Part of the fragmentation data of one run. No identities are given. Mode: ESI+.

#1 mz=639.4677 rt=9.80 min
(81.0311, 45)
(99.0803, 69)
(117.0910, 60)
(247.8307, 100)
(267.1774, 43)
(273.1893, 48)
(389.2592, 57)
(409.2685, 50)
(467.3084, 57)
(505.3338, 45)

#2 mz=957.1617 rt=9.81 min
(87.0436, 45)
(117.0921, 28)
(175.1341, 20)
(505.3389, 18)
(621.4256, 23)
(679.4607, 36)
(737.4961, 28)
(853.5873, 20)
(936.6434, 21)
(957.1608, 100)

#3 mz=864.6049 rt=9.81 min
(87.0436, 13)
(287.1895, 9)
(860.2575, 21)
(860.5759, 32)
(860.9202, 37)
(861.2495, 23)
(861.8047, 9)
(862.1254, 15)
(862.6154, 14)
(864.5997, 100)

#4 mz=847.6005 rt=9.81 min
(338.1162, 16)
(533.4269, 17)
(798.0378, 15)
(827.0726, 35)
(843.5728, 56)
(844.0576, 93)
(844.5649, 100)
(845.0813, 62)
(845.5791, 54)
(847.5971, 78)

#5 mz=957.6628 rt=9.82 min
(87.0444, 34)
(505.3321, 16)
(563.3736, 21)
(621.4150, 22)
(679.4667, 21)
(936.6392, 20)
(937.1421, 17)
(955.1751, 15)
(955.7008, 17)
(957.6654, 100)

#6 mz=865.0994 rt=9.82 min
(365.1341, 15)
(860.5803, 15)
(860.9064, 28)
(861.5822, 17)
(861.9056, 10)
(862.1334, 28)
(862.6240, 28)
(863.1207, 18)
(863.5723, 27)
(865.1019, 100)

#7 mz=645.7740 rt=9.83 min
(81.0311, 70)
(87.0430, 72)
(99.0792, 55)
(117.0904, 58)
(247.8303, 81)
(267.1778, 100)
(325.2198, 74)
(337.1045, 80)
(447.2921, 53)
(621.4180, 72)

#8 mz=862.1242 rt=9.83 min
(99.0800, 22)
(844.9180, 12)
(858.5559, 10)
(858.9587, 27)
(859.2664, 33)
(859.6046, 13)
(860.2400, 30)
(860.5067, 14)
(860.5804, 100)
(862.1177, 39)

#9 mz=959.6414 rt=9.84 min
(87.0444, 5)
(563.3854, 4)
(679.4596, 5)
(936.6390, 9)
(937.1529, 6)
(937.6405, 4)
(955.6924, 4)
(957.1622, 27)
(957.6667, 35)
(959.6418, 100)

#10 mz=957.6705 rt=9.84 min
(87.0444, 41)
(389.2554, 15)
(505.3373, 15)
(563.3803, 22)
(621.4149, 15)
(737.5027, 14)
(795.5527, 18)
(936.6359, 27)
(937.1504, 25)
(957.6638, 100)

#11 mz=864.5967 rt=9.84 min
(115.0745, 8)
(365.1326, 7)
(860.2499, 12)
(860.5774, 16)
(860.9144, 23)
(861.2551, 21)
(861.5740, 7)
(862.1245, 13)
(862.6261, 19)
(864.5993, 100)

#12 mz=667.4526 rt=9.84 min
(81.0326, 15)
(117.0903, 17)
(215.1496, 11)
(317.2920, 10)
(648.1041, 19)
(648.7621, 11)
(661.4485, 11)
(664.5917, 12)
(665.4677, 12)
(667.4474, 100)

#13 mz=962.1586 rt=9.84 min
(87.0451, 8)
(447.2985, 4)
(936.6352, 7)
(937.1352, 8)
(957.6617, 11)
(958.1838, 15)
(958.6886, 16)
(959.1883, 12)
(959.6432, 97)
(960.1460, 100)

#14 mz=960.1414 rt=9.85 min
(87.0446, 7)
(795.5474, 3)
(936.6317, 6)
(937.1379, 5)
(937.6353, 3)
(956.6930, 3)
(957.1646, 29)
(957.6631, 35)
(958.1777, 32)
(960.1414, 100)

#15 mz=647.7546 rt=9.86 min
(244.1649, 10)
(247.8316, 12)
(337.1046, 100)
(338.1028, 11)
(429.2873, 10)
(438.2886, 11)
(447.2967, 11)
(505.3439, 12)
(621.4177, 10)
(647.7620, 71)

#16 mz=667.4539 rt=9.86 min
(81.0310, 11)
(117.0899, 9)
(175.1317, 14)
(186.1224, 9)
(247.8362, 9)
(313.1991, 9)
(648.1066, 11)
(665.8550, 11)
(665.9536, 12)
(667.4558, 100)

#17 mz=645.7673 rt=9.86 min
(87.0436, 95)
(117.0895, 81)
(157.1030, 67)
(267.1782, 82)
(305.8746, 78)
(337.1044, 92)
(447.2902, 80)
(467.3026, 85)
(563.3819, 72)
(621.4142, 100)

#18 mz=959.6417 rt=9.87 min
(87.0421, 7)
(117.0907, 3)
(233.1778, 2)
(936.6358, 7)
(937.1406, 5)
(937.6365, 3)
(955.6898, 3)
(957.1605, 21)
(957.6661, 23)
(959.6418, 100)

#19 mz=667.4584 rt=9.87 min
(87.0446, 9)
(186.1229, 5)
(248.1645, 10)
(311.2971, 10)
(359.2126, 5)
(365.1302, 5)
(665.1364, 5)
(665.5048, 5)
(665.6083, 5)
(667.4581, 100)

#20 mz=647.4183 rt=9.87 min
(87.0433, 14)
(117.0932, 10)
(248.1648, 9)
(337.1042, 100)
(338.1026, 9)
(409.2644, 12)
(438.2898, 9)
(445.2790, 9)
(563.3773, 10)
(621.4193, 11)

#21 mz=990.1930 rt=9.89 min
(679.4510, 6)
(961.1460, 5)
(986.1791, 5)
(986.6896, 8)
(987.2020, 6)
(987.6735, 5)
(987.7111, 9)
(988.2143, 5)
(988.6755, 32)
(990.1885, 100)

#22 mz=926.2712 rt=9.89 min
(223.0648, 29)
(285.0114, 39)
(299.0599, 52)
(355.0713, 70)
(356.0683, 31)
(371.0994, 43)
(445.1215, 30)
(922.0073, 100)
(923.0074, 73)
(923.6147, 28)

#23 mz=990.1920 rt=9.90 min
(117.0897, 7)
(337.1107, 6)
(959.6331, 6)
(986.6842, 9)
(987.2193, 15)
(987.7162, 12)
(988.2123, 9)
(988.4210, 5)
(988.6772, 27)
(990.1918, 100)

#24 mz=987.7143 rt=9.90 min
(117.0918, 100)
(293.7131, 58)
(563.3738, 52)
(621.4119, 72)
(898.5743, 60)
(902.6151, 58)
(985.1747, 59)
(985.7173, 57)
(986.1611, 70)
(987.6996, 82)

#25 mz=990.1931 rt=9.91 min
(117.0919, 5)
(960.1661, 3)
(960.6519, 3)
(986.1727, 4)
(986.7231, 6)
(987.2111, 11)
(987.7203, 9)
(988.2146, 6)
(988.6808, 31)
(990.1928, 100)

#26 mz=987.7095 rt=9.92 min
(87.0434, 47)
(117.0904, 57)
(175.1359, 32)
(545.3715, 32)
(621.4218, 28)
(969.6614, 33)
(984.7510, 24)
(985.2388, 25)
(986.2094, 45)
(987.7069, 100)

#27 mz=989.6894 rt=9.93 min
(99.0812, 2)
(117.0924, 4)
(337.1069, 3)
(737.4995, 2)
(965.6811, 2)
(986.1979, 6)
(986.7040, 7)
(987.2127, 13)
(987.7173, 24)
(989.6899, 100)

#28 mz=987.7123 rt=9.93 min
(117.0913, 24)
(447.2964, 24)
(505.3351, 20)
(737.5079, 23)
(738.4952, 21)
(795.5433, 21)
(853.5772, 27)
(902.1005, 20)
(986.1932, 33)
(987.7145, 100)

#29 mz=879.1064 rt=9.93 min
(255.1669, 6)
(670.4622, 6)
(821.8818, 8)
(855.5833, 9)
(856.0916, 6)
(856.1468, 8)
(876.1179, 13)
(876.6312, 19)
(877.1176, 7)
(879.0965, 100)

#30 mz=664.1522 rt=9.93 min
(81.0315, 98)
(117.0901, 100)
(175.1345, 75)
(186.1279, 65)
(233.1767, 61)
(244.1676, 65)
(267.1828, 69)
(447.3058, 86)
(505.3358, 59)
(661.4545, 82)

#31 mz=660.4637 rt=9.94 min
(87.0441, 29)
(99.0825, 23)
(117.0920, 49)
(186.1245, 38)
(233.1755, 29)
(267.1782, 27)
(621.4095, 28)
(657.4457, 100)
(657.7780, 60)
(658.1163, 45)

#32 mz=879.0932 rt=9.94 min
(157.1192, 8)
(429.2881, 10)
(783.8920, 8)
(856.0940, 11)
(874.6537, 9)
(875.6151, 8)
(876.1249, 26)
(876.6234, 19)
(877.1267, 17)
(879.1014, 100)

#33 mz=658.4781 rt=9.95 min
(81.0317, 46)
(87.0444, 25)
(99.0797, 47)
(117.0904, 100)
(175.1290, 26)
(233.1782, 26)
(273.1909, 25)
(313.2067, 26)
(438.2943, 40)
(505.3384, 33)

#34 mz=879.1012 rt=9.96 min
(215.1668, 4)
(337.1011, 5)
(855.5767, 6)
(856.0961, 7)
(875.6268, 5)
(876.1162, 15)
(876.6132, 18)
(876.7264, 4)
(877.1246, 9)
(879.1014, 100)

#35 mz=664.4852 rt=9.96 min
(81.0323, 63)
(99.0802, 54)
(117.0909, 79)
(175.1331, 75)
(267.1796, 52)
(305.8759, 65)
(313.1971, 64)
(409.2714, 63)
(438.2924, 54)
(447.2917, 100)

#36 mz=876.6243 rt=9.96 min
(855.5927, 28)
(856.0934, 35)
(856.6051, 25)
(872.5741, 83)
(873.0822, 66)
(873.6041, 100)
(874.1000, 78)
(874.5842, 43)
(875.1055, 32)
(876.6246, 50)

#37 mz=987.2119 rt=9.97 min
(87.0449, 27)
(117.0933, 25)
(505.3406, 29)
(621.4253, 25)
(737.5045, 24)
(853.5912, 25)
(911.6322, 23)
(966.1650, 24)
(985.2233, 25)
(987.2066, 100)

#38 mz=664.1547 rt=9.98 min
(81.0313, 73)
(117.0914, 97)
(186.1246, 75)
(233.1789, 76)
(247.8296, 100)
(273.1866, 84)
(286.8614, 77)
(305.8714, 98)
(447.2982, 90)
(621.4218, 77)

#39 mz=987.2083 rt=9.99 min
(87.0443, 24)
(505.3277, 18)
(563.3763, 15)
(621.4149, 16)
(679.4574, 23)
(737.5095, 17)
(795.5475, 17)
(796.5458, 21)
(911.6216, 23)
(987.2132, 100)

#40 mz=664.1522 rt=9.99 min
(81.0304, 100)
(99.0804, 68)
(117.0912, 78)
(175.1342, 82)
(267.1785, 83)
(389.2490, 67)
(409.2691, 61)
(447.2910, 79)
(505.3355, 62)
(621.4191, 69)

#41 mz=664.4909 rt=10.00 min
(87.0450, 79)
(117.0916, 93)
(175.1327, 73)
(247.8338, 99)
(267.1765, 67)
(380.2478, 62)
(389.2534, 85)
(438.2873, 68)
(447.2964, 75)
(621.4161, 100)

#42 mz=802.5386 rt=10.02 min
(81.0316, 10)
(87.0443, 10)
(117.0901, 13)
(200.1254, 12)
(238.1718, 9)
(757.5336, 10)
(799.5264, 13)
(800.5549, 36)
(800.8879, 56)
(802.5380, 100)

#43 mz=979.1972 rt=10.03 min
(87.0445, 100)
(101.0958, 43)
(117.0921, 64)
(175.1306, 60)
(203.1332, 47)
(233.1733, 45)
(244.1669, 50)
(302.2106, 65)
(447.3000, 40)
(563.3752, 49)

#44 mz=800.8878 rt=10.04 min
(87.0428, 63)
(157.1173, 30)
(175.1345, 30)
(383.2577, 27)
(716.5368, 32)
(797.8841, 46)
(798.5618, 28)
(798.9095, 38)
(799.2374, 28)
(800.8964, 100)

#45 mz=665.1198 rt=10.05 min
(81.0310, 79)
(87.0440, 87)
(117.0913, 99)
(247.8304, 70)
(267.1761, 78)
(305.8732, 82)
(325.2246, 72)
(505.3391, 100)
(563.3752, 75)
(621.4225, 66)

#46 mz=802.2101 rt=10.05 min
(87.0437, 37)
(175.1318, 24)
(373.2015, 12)
(417.2388, 13)
(475.2885, 20)
(799.2230, 17)
(799.5721, 16)
(800.0457, 17)
(800.5508, 56)
(802.2117, 100)

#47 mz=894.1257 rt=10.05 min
(157.1207, 11)
(291.2280, 6)
(325.2199, 9)
(337.0845, 7)
(721.6024, 7)
(814.5645, 6)
(890.6342, 7)
(891.6414, 27)
(891.7145, 7)
(894.1210, 100)

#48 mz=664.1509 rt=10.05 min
(81.0311, 70)
(87.0450, 73)
(99.0808, 56)
(117.0913, 100)
(267.1797, 54)
(389.2487, 70)
(438.2893, 54)
(447.2924, 75)
(467.3129, 52)
(505.3343, 61)

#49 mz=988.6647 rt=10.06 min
(87.0440, 10)
(117.0905, 6)
(563.3782, 5)
(621.4150, 6)
(853.5906, 6)
(965.6581, 10)
(966.1542, 8)
(986.1849, 31)
(986.6838, 31)
(988.6617, 100)

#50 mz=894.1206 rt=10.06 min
(87.0444, 15)
(157.1223, 8)
(175.1336, 8)
(203.1264, 9)
(233.1814, 8)
(890.9793, 9)
(891.1664, 10)
(891.6339, 15)
(892.1500, 11)
(894.1213, 100)

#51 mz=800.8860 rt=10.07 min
(87.0433, 46)
(145.0861, 25)
(261.1669, 31)
(341.1875, 31)
(668.1207, 30)
(796.7477, 29)
(797.5601, 27)
(797.6863, 26)
(799.2400, 32)
(800.8905, 100)

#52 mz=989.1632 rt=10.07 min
(87.0439, 9)
(117.0921, 6)
(389.2505, 4)
(679.4534, 6)
(737.5046, 4)
(965.6476, 5)
(986.1859, 21)
(986.6846, 29)
(987.2010, 34)
(989.1656, 100)

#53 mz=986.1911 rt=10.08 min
(81.0295, 29)
(87.0428, 41)
(117.0893, 31)
(291.2176, 27)
(621.4181, 29)
(737.5006, 26)
(853.5882, 41)
(965.6581, 66)
(966.1514, 33)
(986.1812, 100)

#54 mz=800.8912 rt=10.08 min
(87.0418, 46)
(175.1335, 57)
(233.1785, 50)
(262.1196, 52)
(295.8487, 61)
(359.2024, 54)
(798.8807, 67)
(799.0318, 52)
(799.2372, 100)
(800.8904, 84)

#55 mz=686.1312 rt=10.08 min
(81.0306, 13)
(87.0430, 14)
(117.0872, 18)
(215.1445, 24)
(667.4464, 35)
(667.7955, 19)
(668.1183, 14)
(683.4457, 24)
(684.4328, 15)
(686.1304, 100)

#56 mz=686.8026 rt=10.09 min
(215.1446, 11)
(325.2207, 11)
(408.7580, 10)
(667.4545, 16)
(667.7903, 14)
(668.1219, 15)
(683.9525, 10)
(684.4608, 9)
(685.1401, 9)
(686.7979, 100)

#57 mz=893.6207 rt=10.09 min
(87.0436, 6)
(291.2069, 5)
(337.0975, 5)
(667.7781, 6)
(877.9963, 5)
(890.6525, 7)
(890.7136, 5)
(891.1309, 12)
(891.6597, 12)
(893.6157, 100)

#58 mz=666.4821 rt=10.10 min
(87.0441, 95)
(101.0950, 54)
(117.0912, 68)
(233.1773, 79)
(248.1618, 55)
(267.1785, 98)
(325.2180, 84)
(447.2948, 100)
(563.3680, 57)
(621.4230, 73)

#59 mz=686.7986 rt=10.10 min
(117.0890, 12)
(175.1349, 11)
(186.1233, 11)
(667.4443, 13)
(667.7930, 22)
(668.1216, 16)
(668.4596, 10)
(684.4766, 22)
(685.1529, 18)
(686.8026, 100)

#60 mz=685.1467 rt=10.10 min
(117.0850, 63)
(186.1277, 97)
(215.1445, 63)
(267.1736, 65)
(305.2069, 54)
(366.1319, 56)
(514.8644, 53)
(667.4549, 53)
(667.7972, 100)
(682.8105, 58)

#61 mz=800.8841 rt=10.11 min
(87.0439, 33)
(233.1740, 13)
(273.1934, 32)
(295.8458, 24)
(657.4069, 20)
(719.4885, 16)
(797.0656, 15)
(797.5621, 23)
(798.9120, 27)
(800.8876, 100)

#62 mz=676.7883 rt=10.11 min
(87.0454, 5)
(337.1045, 74)
(365.1364, 100)
(366.1364, 11)
(367.1352, 5)
(588.9012, 4)
(631.3967, 6)
(663.4488, 4)
(673.1268, 5)
(673.7708, 4)

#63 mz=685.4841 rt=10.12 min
(87.0452, 55)
(117.0892, 100)
(157.1203, 50)
(175.1253, 50)
(186.1244, 74)
(247.8313, 66)
(285.8507, 48)
(503.3193, 53)
(667.4684, 48)
(667.7841, 67)

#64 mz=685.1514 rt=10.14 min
(87.0449, 83)
(117.0920, 100)
(175.1367, 34)
(186.1171, 40)
(305.8674, 33)
(525.3477, 43)
(668.1295, 38)
(679.4619, 41)
(683.4576, 48)
(685.1501, 83)

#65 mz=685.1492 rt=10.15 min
(87.0427, 45)
(99.0786, 64)
(117.0904, 75)
(186.1260, 48)
(215.1460, 79)
(244.1613, 49)
(247.8279, 37)
(525.3487, 41)
(667.4551, 38)
(685.1452, 100)

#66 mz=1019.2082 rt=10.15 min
(87.0435, 11)
(505.3390, 4)
(1015.2283, 9)
(1015.7014, 11)
(1016.2286, 9)
(1016.3488, 5)
(1016.7347, 17)
(1017.2354, 6)
(1017.6911, 54)
(1019.2067, 100)

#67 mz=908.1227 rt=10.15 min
(337.0988, 9)
(523.3555, 9)
(884.6175, 9)
(903.6122, 9)
(904.6244, 19)
(905.0857, 13)
(905.1350, 50)
(905.6434, 50)
(906.1428, 48)
(908.1133, 100)

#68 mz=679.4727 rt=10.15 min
(117.0900, 9)
(337.1041, 38)
(338.1053, 5)
(365.1361, 100)
(366.1421, 21)
(409.2730, 4)
(676.7839, 9)
(677.1262, 18)
(677.4057, 25)
(677.4572, 15)

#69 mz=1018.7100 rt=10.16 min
(989.1905, 3)
(989.6752, 4)
(995.1743, 4)
(1014.2287, 3)
(1014.7797, 4)
(1015.2135, 13)
(1015.7218, 13)
(1016.2148, 16)
(1016.7335, 16)
(1018.6951, 100)

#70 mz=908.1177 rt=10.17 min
(157.1212, 12)
(371.2409, 6)
(884.6117, 14)
(885.1161, 8)
(885.6174, 8)
(903.6235, 7)
(904.8738, 6)
(905.1417, 19)
(905.6492, 21)
(908.1214, 100)

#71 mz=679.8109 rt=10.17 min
(117.0919, 12)
(175.1371, 6)
(267.1748, 5)
(337.1049, 39)
(365.1362, 100)
(366.1398, 22)
(447.2950, 5)
(676.7880, 16)
(677.1262, 16)
(677.4080, 28)

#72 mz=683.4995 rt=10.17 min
(99.0790, 37)
(117.0893, 33)
(233.1748, 36)
(331.2119, 27)
(337.0997, 47)
(338.1064, 32)
(365.1352, 63)
(366.1395, 100)
(389.2580, 26)
(679.4646, 39)

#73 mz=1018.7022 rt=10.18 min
(117.0928, 2)
(203.1264, 2)
(505.3343, 3)
(995.6667, 3)
(1014.2261, 3)
(1015.2030, 16)
(1015.7036, 9)
(1016.2234, 19)
(1016.7341, 13)
(1018.7029, 100)

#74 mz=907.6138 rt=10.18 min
(206.1534, 5)
(337.1027, 8)
(856.5837, 6)
(884.6083, 6)
(903.6185, 6)
(905.1235, 20)
(905.6409, 20)
(905.7919, 6)
(906.1050, 6)
(907.6130, 100)

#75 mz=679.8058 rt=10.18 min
(117.0903, 7)
(337.1044, 40)
(338.1037, 13)
(365.1361, 100)
(366.1381, 18)
(663.4493, 6)
(676.7914, 22)
(677.1253, 8)
(677.4044, 17)
(677.4535, 13)

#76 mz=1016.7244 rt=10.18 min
(87.0448, 34)
(117.0946, 32)
(233.1763, 37)
(389.2466, 35)
(737.4975, 37)
(796.5423, 27)
(995.1608, 51)
(1013.1896, 48)
(1015.2028, 69)
(1016.7322, 100)

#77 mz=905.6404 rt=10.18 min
(87.0468, 24)
(856.1122, 16)
(880.2629, 15)
(901.5972, 60)
(902.1000, 100)
(902.6147, 69)
(903.0768, 18)
(903.1274, 57)
(903.7431, 17)
(905.6374, 69)

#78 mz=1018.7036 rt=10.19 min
(87.0440, 5)
(203.1269, 3)
(994.7052, 4)
(995.1829, 8)
(996.1769, 4)
(1015.2081, 10)
(1015.7144, 18)
(1016.2280, 20)
(1016.7391, 12)
(1018.7059, 100)

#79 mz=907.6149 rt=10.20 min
(157.1236, 7)
(337.0997, 8)
(884.6172, 10)
(903.1507, 7)
(903.6373, 11)
(904.3076, 7)
(904.6271, 7)
(905.1236, 14)
(905.6391, 27)
(907.6185, 100)

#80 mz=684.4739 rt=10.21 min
(87.0463, 68)
(117.0913, 83)
(186.1263, 80)
(215.1465, 60)
(233.1754, 61)
(273.1854, 66)
(325.2196, 71)
(505.3421, 57)
(679.4755, 50)
(684.4652, 100)

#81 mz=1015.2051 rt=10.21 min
(87.0442, 60)
(203.1284, 16)
(679.4562, 23)
(737.5102, 17)
(853.5878, 17)
(994.6826, 24)
(995.1782, 34)
(995.6741, 30)
(1012.7312, 26)
(1015.2118, 100)

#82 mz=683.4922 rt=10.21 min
(87.0442, 48)
(117.0907, 92)
(338.1093, 56)
(365.1388, 100)
(366.1378, 75)
(496.3295, 42)
(563.3819, 49)
(621.4229, 63)
(679.4712, 50)
(681.4700, 43)

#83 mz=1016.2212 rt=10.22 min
(87.0444, 23)
(621.4220, 9)
(795.5488, 9)
(994.6796, 13)
(995.1847, 22)
(1012.7423, 13)
(1013.2383, 10)
(1013.7673, 10)
(1014.2429, 9)
(1016.2181, 100)

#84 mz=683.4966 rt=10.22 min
(87.0433, 73)
(117.0917, 100)
(186.1257, 65)
(325.2201, 69)
(337.1086, 79)
(338.1114, 57)
(366.1396, 83)
(438.2957, 57)
(467.3129, 88)
(621.4211, 82)

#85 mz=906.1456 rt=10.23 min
(158.1259, 18)
(337.1134, 25)
(884.6063, 20)
(902.1039, 100)
(902.6211, 54)
(903.0716, 19)
(903.1260, 40)
(903.5993, 37)
(904.1162, 25)
(906.1381, 21)

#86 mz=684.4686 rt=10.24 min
(81.0319, 59)
(87.0429, 79)
(99.0793, 52)
(117.0918, 100)
(247.8304, 91)
(267.1742, 77)
(438.2915, 57)
(621.4161, 56)
(679.4645, 84)
(684.4653, 58)

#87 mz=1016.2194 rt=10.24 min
(87.0441, 71)
(175.1347, 17)
(621.4209, 19)
(737.4998, 18)
(994.6730, 25)
(995.1759, 28)
(995.1962, 33)
(995.6850, 17)
(1013.2284, 22)
(1016.2125, 100)

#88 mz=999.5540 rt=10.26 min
(337.1054, 100)
(338.1079, 18)
(685.4376, 19)
(686.4417, 6)

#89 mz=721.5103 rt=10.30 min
(439.2126, 5)
(495.2693, 8)
(551.3300, 5)
(607.3947, 6)
(663.4561, 8)
(664.4523, 6)
(685.4371, 100)
(686.4391, 12)
(719.5087, 3)
(721.5092, 21)

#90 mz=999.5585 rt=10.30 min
(337.1065, 100)
(338.1084, 21)
(339.1107, 2)
(685.4402, 18)
(686.4390, 8)
(687.4391, 2)
(995.6793, 2)

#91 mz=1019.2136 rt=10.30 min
(87.0427, 3)
(853.5911, 3)
(995.2014, 3)
(1015.7158, 5)
(1016.2336, 12)
(1016.7316, 11)
(1017.2431, 7)
(1017.5803, 3)
(1017.6866, 29)
(1019.2131, 100)

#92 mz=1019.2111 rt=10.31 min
(563.3798, 2)
(795.5397, 2)
(853.5919, 3)
(1015.2029, 2)
(1015.7115, 9)
(1016.2322, 14)
(1016.7307, 14)
(1017.2334, 9)
(1017.6855, 25)
(1019.2109, 100)

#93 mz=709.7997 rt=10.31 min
(365.1358, 100)
(366.1378, 21)
(686.8013, 51)
(687.1429, 36)
(687.4729, 31)
(705.8209, 8)
(706.1371, 17)
(706.4833, 30)
(706.8193, 26)
(707.4933, 23)

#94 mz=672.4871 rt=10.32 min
(87.0464, 16)
(108.0878, 16)
(117.0912, 31)
(253.8552, 17)
(337.1111, 16)
(669.4354, 70)
(669.9331, 79)
(670.4498, 100)
(670.9538, 79)
(672.4772, 18)

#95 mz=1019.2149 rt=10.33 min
(87.0431, 3)
(621.4289, 3)
(679.4613, 2)
(1015.2090, 4)
(1015.7204, 5)
(1016.2215, 12)
(1016.7361, 8)
(1017.2377, 7)
(1017.6771, 18)
(1019.2069, 100)

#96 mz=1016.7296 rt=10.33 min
(87.0437, 23)
(175.1327, 24)
(447.2904, 23)
(563.3801, 25)
(621.4182, 23)
(679.4604, 21)
(795.5245, 21)
(853.5848, 23)
(1015.1999, 44)
(1016.7327, 100)

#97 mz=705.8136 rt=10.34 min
(175.1341, 11)
(281.8494, 9)
(337.0992, 11)
(365.1360, 100)
(366.1379, 20)
(480.0237, 11)
(686.8014, 58)
(687.1389, 27)
(704.1562, 14)
(705.8047, 75)

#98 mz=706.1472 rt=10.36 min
(87.0443, 14)
(365.1353, 95)
(366.1418, 22)
(686.8048, 32)
(687.1451, 18)
(687.7969, 13)
(703.8078, 9)
(704.1481, 20)
(704.4701, 29)
(706.1462, 100)

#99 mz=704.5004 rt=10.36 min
(87.0441, 7)
(365.1370, 100)
(366.1385, 29)
(451.2967, 7)
(686.8076, 9)
(687.1376, 13)
(702.4007, 7)
(702.4553, 10)
(702.9872, 7)
(704.4913, 14)

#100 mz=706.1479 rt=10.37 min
(203.1263, 9)
(365.1360, 63)
(366.1340, 9)
(686.7990, 13)
(687.1365, 14)
(687.4846, 10)
(703.8244, 10)
(704.1289, 10)
(704.4675, 13)
(706.1476, 100)

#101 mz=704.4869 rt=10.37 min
(81.0323, 9)
(87.0440, 17)
(117.0887, 13)
(186.1272, 14)
(365.1366, 100)
(366.1400, 28)
(686.8066, 20)
(687.1365, 26)
(701.4221, 11)
(702.4874, 12)

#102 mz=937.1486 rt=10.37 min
(216.9233, 8)
(337.1027, 8)
(932.6474, 12)
(933.0676, 9)
(933.7582, 8)
(934.1672, 37)
(934.4175, 9)
(934.6439, 19)
(934.9884, 9)
(937.1429, 100)

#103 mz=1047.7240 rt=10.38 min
(87.0415, 7)
(337.1022, 8)
(385.2521, 7)
(1018.7087, 10)
(1023.7064, 7)
(1044.2433, 26)
(1044.7308, 23)
(1045.2277, 18)
(1045.7391, 8)
(1047.7185, 100)

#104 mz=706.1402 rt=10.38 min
(87.0444, 15)
(365.1359, 46)
(366.1374, 10)
(686.8051, 9)
(687.1366, 14)
(687.4789, 7)
(703.8220, 10)
(704.1600, 11)
(704.4775, 14)
(706.1446, 100)

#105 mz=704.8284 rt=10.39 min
(87.0432, 17)
(117.0903, 25)
(175.1291, 25)
(185.1133, 15)
(365.1351, 100)
(366.1423, 20)
(686.8035, 27)
(687.1505, 17)
(702.5078, 18)
(704.8311, 14)

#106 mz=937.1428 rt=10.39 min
(838.3074, 10)
(913.6318, 28)
(914.1345, 13)
(932.6592, 18)
(933.1419, 10)
(933.6495, 16)
(934.1594, 25)
(934.6749, 22)
(935.1664, 18)
(937.1446, 100)

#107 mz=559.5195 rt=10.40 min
(81.9370, 2)
(87.0437, 3)
(158.9664, 3)
(174.9548, 2)
(201.0219, 2)
(452.2126, 2)
(499.0373, 2)
(556.3696, 3)
(557.4032, 2)
(559.5206, 100)

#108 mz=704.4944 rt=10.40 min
(87.0451, 20)
(203.1337, 12)
(215.1477, 15)
(273.1924, 12)
(365.1339, 100)
(445.2752, 13)
(621.4222, 13)
(687.1371, 28)
(701.9862, 17)
(702.4949, 25)

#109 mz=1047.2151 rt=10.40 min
(87.0418, 5)
(175.1327, 7)
(261.1660, 6)
(1018.7343, 8)
(1023.7105, 6)
(1024.2203, 8)
(1044.2054, 13)
(1044.7257, 22)
(1045.2473, 12)
(1047.2076, 100)

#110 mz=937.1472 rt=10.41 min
(157.1213, 14)
(226.9516, 8)
(430.9167, 7)
(918.6141, 8)
(932.6255, 9)
(932.6707, 7)
(934.1981, 19)
(934.6611, 30)
(935.1764, 12)
(937.1399, 100)

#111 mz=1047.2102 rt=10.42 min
(87.0432, 12)
(371.2529, 4)
(795.5554, 4)
(880.2621, 4)
(1023.7077, 4)
(1044.2125, 6)
(1044.7106, 11)
(1044.7977, 4)
(1045.2219, 14)
(1047.2072, 100)

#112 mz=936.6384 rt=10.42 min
(157.1201, 5)
(337.0993, 5)
(597.3926, 5)
(901.5730, 6)
(914.1431, 4)
(932.1298, 4)
(932.6881, 5)
(934.1747, 12)
(934.6628, 20)
(936.6382, 100)

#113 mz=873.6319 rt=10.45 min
(559.5187, 100)
(560.5202, 23)
(561.5305, 5)
(602.2184, 4)
(849.5861, 4)
(870.0569, 5)
(870.2326, 4)
(870.6099, 10)
(871.1152, 4)
(871.2573, 4)

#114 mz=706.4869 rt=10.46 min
(81.0318, 4)
(87.0452, 7)
(99.0810, 3)
(117.0907, 5)
(365.1346, 11)
(703.8101, 4)
(704.1464, 8)
(704.4813, 7)
(704.8370, 4)
(706.4841, 100)

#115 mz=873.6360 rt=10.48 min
(87.0453, 6)
(157.1260, 3)
(337.1025, 4)
(559.5166, 100)
(560.5212, 29)
(850.0756, 4)
(870.2451, 3)
(870.5822, 5)
(871.7462, 3)
(872.1235, 4)

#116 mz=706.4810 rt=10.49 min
(87.0437, 4)
(117.0904, 4)
(175.1338, 3)
(186.1237, 4)
(365.1338, 9)
(703.8136, 7)
(704.1461, 6)
(704.4909, 6)
(704.8258, 13)
(706.4821, 100)

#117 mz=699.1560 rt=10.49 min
(87.0436, 89)
(99.0804, 69)
(117.0941, 55)
(175.1313, 67)
(389.2525, 50)
(505.3339, 72)
(559.5146, 100)
(560.5213, 87)
(695.4711, 56)
(696.1496, 44)

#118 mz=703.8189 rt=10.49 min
(81.0310, 31)
(87.0444, 100)
(117.0909, 44)
(175.1330, 37)
(186.1263, 42)
(244.1708, 31)
(305.8736, 29)
(365.1349, 95)
(438.2859, 32)
(703.8160, 60)

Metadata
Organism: Homo sapiens
MS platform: maXis
Material: feces
Project: Danone fermentation study
Keywords: fecal, fermentation, fermented foods
